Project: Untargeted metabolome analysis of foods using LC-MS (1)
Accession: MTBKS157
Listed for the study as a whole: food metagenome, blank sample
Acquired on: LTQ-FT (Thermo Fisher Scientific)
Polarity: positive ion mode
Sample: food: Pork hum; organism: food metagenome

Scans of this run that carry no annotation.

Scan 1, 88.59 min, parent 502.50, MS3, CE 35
442.73 24
443.34 100

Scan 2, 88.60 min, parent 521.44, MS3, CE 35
197.05 6
198.93 18
201.31 3
241.54 5
253.18 19
265.33 3
267.33 14
293.30 8
309.47 19
319.44 5
322.59 5
325.24 3
327.44 3
339.26 5
351.54 11
353.47 12
363.55 4
367.45 5
373.30 4
379.44 24
381.59 5
383.39 6
391.29 8
393.53 12
408.45 6
409.47 15
421.62 5
423.37 3
425.16 3
429.32 4
433.52 27
437.42 8
451.11 7
451.75 3
501.47 4
503.65 100

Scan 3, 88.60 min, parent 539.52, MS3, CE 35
211.10 3
255.11 2
285.48 2
291.42 3
293.32 3
325.53 4
327.59 2
367.49 2
381.52 3
383.38 2
393.51 3
395.36 3
397.54 3
409.40 2
423.62 2
437.48 2
441.38 2
451.52 5
483.57 4
493.82 4
503.59 11
521.52 100

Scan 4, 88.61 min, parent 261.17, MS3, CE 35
104.95 2
135.13 3
146.99 5
149.18 2
153.11 2
159.05 4
163.29 4
173.22 4
177.00 2
187.22 6
200.92 3
215.15 4
217.24 6
219.24 2
233.49 5
243.17 100

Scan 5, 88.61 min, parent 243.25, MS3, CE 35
56.24 8
79.04 5
108.84 6
120.99 26
123.18 21
130.88 30
133.14 10
135.25 25
145.07 47
147.03 23
149.26 25
159.16 54
160.88 44
163.10 12
173.14 100
187.11 58
201.14 98
215.15 29

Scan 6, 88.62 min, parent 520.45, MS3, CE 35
184.04 21
502.49 100
503.67 3

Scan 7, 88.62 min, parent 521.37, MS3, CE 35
503.63 100

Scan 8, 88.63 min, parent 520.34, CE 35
183.99 19
502.45 100
503.41 56

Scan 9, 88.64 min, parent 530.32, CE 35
297.45 2
315.30 4
389.43 58
469.30 11
487.32 3
512.26 100

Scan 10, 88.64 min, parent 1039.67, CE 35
502.43 38
503.55 10
520.41 100
521.41 37
534.40 6
623.38 9
624.42 5
981.30 3

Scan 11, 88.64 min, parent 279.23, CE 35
81.06 10
95.07 8
109.01 8
120.96 3
123.01 16
135.02 9
137.03 29
147.14 7
149.05 6
151.02 23
155.19 5
158.96 5
161.13 11
163.11 12
165.07 24
173.12 9
175.21 4
177.14 23
179.20 17
181.08 14
182.98 7
187.06 17
191.08 14
195.12 36
197.03 7
201.27 6
205.04 6
209.12 38
215.36 4
219.25 9
223.24 35
233.06 4
237.14 6
243.28 99
261.27 100
270.76 3

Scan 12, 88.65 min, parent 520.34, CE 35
184.06 14
185.09 6
186.12 3
503.42 100
504.39 70

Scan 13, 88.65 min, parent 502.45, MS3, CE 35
142.46 3
163.13 6
175.19 3
181.08 4
213.31 5
221.30 2
245.27 2
263.48 2
289.29 3
302.38 3
307.35 14
443.28 100
444.43 74

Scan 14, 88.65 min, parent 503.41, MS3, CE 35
162.96 6
238.66 3
443.62 29
444.45 100

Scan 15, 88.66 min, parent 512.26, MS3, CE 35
215.10 4
217.24 3
227.12 2
297.34 16
315.39 25
358.44 10
399.38 2
469.27 100

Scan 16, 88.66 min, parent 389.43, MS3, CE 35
119.06 50
129.03 31
131.00 32
133.18 14
135.03 22
146.99 42
149.19 20
150.73 14
157.16 23
159.01 41
162.97 29
171.22 39
173.02 15
175.26 59
181.20 17
185.24 24
187.12 41
189.10 56
191.18 26
195.30 41
201.25 27
205.03 43
207.15 25
212.86 42
215.06 42
217.18 42
219.34 21
223.22 23
229.33 18
235.32 21
241.13 29
305.28 17
311.23 17
315.30 16
361.50 25
371.52 100

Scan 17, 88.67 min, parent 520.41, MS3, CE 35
184.13 22
502.45 100

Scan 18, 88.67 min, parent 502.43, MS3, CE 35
163.14 10
443.39 100
444.48 5

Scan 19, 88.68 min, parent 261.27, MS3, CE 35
92.98 2
109.12 2
135.04 4
145.10 5
147.06 4
149.03 9
158.86 3
161.13 3
163.05 7
172.89 7
179.19 3
203.16 3
215.05 2
233.17 5
243.24 100

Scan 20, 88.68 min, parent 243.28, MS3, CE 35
93.03 7
104.87 8
111.02 7
117.22 15
131.12 18
133.13 10
134.52 6
144.97 18
146.85 14
149.10 18
159.08 35
161.05 22
163.02 8
173.13 71
175.41 14
177.34 3
187.15 100
201.11 61
215.26 16

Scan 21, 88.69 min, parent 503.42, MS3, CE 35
164.00 2
176.02 2
444.21 100
445.34 27

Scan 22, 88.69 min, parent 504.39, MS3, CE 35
154.75 8
162.90 3
167.07 5
236.40 4
245.19 17
263.26 2
290.18 14
335.34 3
350.28 6
378.62 5
444.31 31
445.38 100

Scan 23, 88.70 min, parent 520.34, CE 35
184.09 19
502.47 100
503.52 38

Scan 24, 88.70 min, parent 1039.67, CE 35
444.40 3
502.37 36
503.50 21
520.39 100
521.39 53
534.34 5
535.32 6
623.41 9
624.41 11
981.39 7

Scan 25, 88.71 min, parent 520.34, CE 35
184.07 12
185.04 5
502.42 4
503.47 100
504.42 71

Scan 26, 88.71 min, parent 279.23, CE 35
95.01 11
97.06 4
109.09 4
112.85 4
121.13 4
122.97 12
135.08 4
136.91 16
145.10 6
147.02 4
148.37 3
149.14 4
151.09 23
159.00 5
161.09 5
162.99 13
165.09 16
166.98 6
168.96 4
173.14 8
177.16 14
179.08 12
181.06 15
182.92 5
187.07 18
191.16 14
195.13 26
197.03 4
201.15 7
205.10 10
209.14 33
219.24 10
223.19 27
237.22 5
243.29 76
261.25 100

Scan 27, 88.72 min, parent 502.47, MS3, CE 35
181.13 3
443.31 100
444.43 39

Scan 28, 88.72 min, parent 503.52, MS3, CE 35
158.37 2
181.14 2
443.27 12
444.32 100

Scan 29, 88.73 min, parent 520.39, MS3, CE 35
184.02 12
502.51 100

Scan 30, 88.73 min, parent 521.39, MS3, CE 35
184.04 4
185.08 5
502.08 4
503.58 100
